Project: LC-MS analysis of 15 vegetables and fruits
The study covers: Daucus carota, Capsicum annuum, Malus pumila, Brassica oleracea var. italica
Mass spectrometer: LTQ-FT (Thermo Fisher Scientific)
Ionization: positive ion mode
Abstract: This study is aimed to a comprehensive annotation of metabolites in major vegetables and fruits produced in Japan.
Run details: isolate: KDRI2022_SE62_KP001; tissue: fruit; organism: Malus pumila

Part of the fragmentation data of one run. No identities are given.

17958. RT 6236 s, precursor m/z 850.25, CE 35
# weak (≤ 25 %)
367.24 381.19 430.15 657.78 703.36 773.40 777.73
# strong (> 25 %)
691.58 793.35 833.74

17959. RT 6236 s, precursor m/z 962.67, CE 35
# strong (> 25 %)
469.52 556.65 631.67 671.03 710.24 832.42 915.53 943.98 944.98 963.03

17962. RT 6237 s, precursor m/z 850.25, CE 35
# weak (≤ 25 %)
282.45 659.22 678.36 696.53 721.36 770.86 801.63
# strong (> 25 %)
520.72 832.70 833.65

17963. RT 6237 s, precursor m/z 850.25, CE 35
# strong (> 25 %)
265.15 550.62 663.65 784.21 788.47 791.55 793.41 820.96 833.85 834.72

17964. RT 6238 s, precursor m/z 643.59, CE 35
# weak (≤ 25 %)
225.05 459.40 602.76 609.13 627.45
# strong (> 25 %)
327.09 335.26 336.42 378.51 626.47

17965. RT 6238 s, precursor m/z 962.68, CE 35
# strong (> 25 %)
361.20 373.66 429.52 700.35 829.35 894.21 902.14 912.71 944.06 944.95

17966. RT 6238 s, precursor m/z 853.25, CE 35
# weak (≤ 25 %)
359.26 487.48 533.37 657.59 817.10 835.48 852.95
# strong (> 25 %)
475.02 834.53 853.63

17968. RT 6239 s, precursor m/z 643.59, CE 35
# weak (≤ 25 %)
318.68 335.36 336.29 568.23 570.42 586.41 608.27 613.45 627.53
# strong (> 25 %)
626.46

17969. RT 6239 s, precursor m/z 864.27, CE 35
# strong (> 25 %)
533.48 657.70 714.99 718.65 746.21 789.33 805.76 814.66 845.67 863.87

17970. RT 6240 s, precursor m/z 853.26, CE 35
# strong (> 25 %)
465.47 547.75 573.50 657.35 658.29 697.51 714.79 795.99 835.26 836.04

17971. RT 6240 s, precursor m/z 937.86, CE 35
# weak (≤ 25 %)
435.14 641.25 649.43 719.68 879.89 920.05 921.33 937.96
# strong (> 25 %)
417.20 431.04

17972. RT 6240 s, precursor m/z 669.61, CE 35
# strong (> 25 %)
310.37 581.42 609.34 622.95 623.72 625.79 627.42 651.13 651.81 652.67

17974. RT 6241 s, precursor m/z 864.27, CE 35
# strong (> 25 %)
297.34 475.29 575.62 591.58 614.77 675.88 709.78 805.82 845.58 846.34

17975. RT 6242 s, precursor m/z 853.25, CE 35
# strong (> 25 %)
533.18 621.36 657.65 715.65 734.21 767.70 809.92 834.83 835.70 853.31

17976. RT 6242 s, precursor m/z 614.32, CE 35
# weak (≤ 25 %)
332.04 507.35
# strong (> 25 %)
282.53 307.53 333.50 567.55 572.40 578.36 595.63 596.54

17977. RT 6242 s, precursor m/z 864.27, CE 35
# strong (> 25 %)
280.97 355.15 370.72 543.12 547.14 697.60 797.67 804.69 807.19 846.78

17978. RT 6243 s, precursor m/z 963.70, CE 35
# weak (≤ 25 %)
877.00
# strong (> 25 %)
467.28 717.66 733.60 763.98 849.46 850.48 913.61 928.77 945.69

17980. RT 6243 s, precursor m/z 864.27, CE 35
# weak (≤ 25 %)
599.59
# strong (> 25 %)
482.24 675.58 745.71 796.41 803.67 805.74 814.48 845.60 846.92

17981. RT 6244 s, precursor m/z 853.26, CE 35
# strong (> 25 %)
475.49 529.32 553.20 615.67 638.95 658.47 662.10 809.85 834.75 835.78

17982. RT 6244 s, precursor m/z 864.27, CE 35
# strong (> 25 %)
249.04 280.96 355.21 429.05 444.97 612.97 647.59 801.52 815.35 846.58

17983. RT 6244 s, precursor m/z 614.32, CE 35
# weak (≤ 25 %)
367.18 419.54 441.47 553.39 570.35
# strong (> 25 %)
307.44 567.50 595.49 596.54 597.49

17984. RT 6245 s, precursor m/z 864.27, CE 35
# strong (> 25 %)
355.15 477.65 637.43 643.01 752.72 754.07 791.51 805.65 821.90 848.58

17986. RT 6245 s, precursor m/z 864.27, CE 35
# strong (> 25 %)
355.21 360.48 370.95 445.09 573.59 679.54 707.62 815.64 846.75 847.57

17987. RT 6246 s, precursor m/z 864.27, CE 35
# strong (> 25 %)
280.90 372.16 444.89 534.96 587.42 693.60 805.63 815.83 847.26 847.92

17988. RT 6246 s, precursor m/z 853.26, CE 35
# strong (> 25 %)
383.22 489.83 523.37 605.55 657.55 741.67 785.47 795.78 803.57 834.68

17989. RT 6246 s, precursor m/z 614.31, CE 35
# strong (> 25 %)
307.69 407.44 425.40 546.24 555.47 567.84 569.84 595.54 596.53 597.48

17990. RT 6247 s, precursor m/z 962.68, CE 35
# strong (> 25 %)
595.27 700.03 708.57 713.68 777.77 823.63 904.10 926.62 944.88 945.96

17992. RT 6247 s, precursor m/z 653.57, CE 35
# weak (≤ 25 %)
201.09 215.07 219.05 355.33 369.31
# strong (> 25 %)
383.24 389.32 401.04 634.83 635.60

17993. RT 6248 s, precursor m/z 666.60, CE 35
# weak (≤ 25 %)
251.14 381.41 435.37 593.24 609.31 618.52 635.44 636.48
# strong (> 25 %)
625.51 649.24

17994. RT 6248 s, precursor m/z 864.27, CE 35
# strong (> 25 %)
281.09 326.33 354.98 372.96 465.32 479.67 603.88 805.63 847.62 848.79
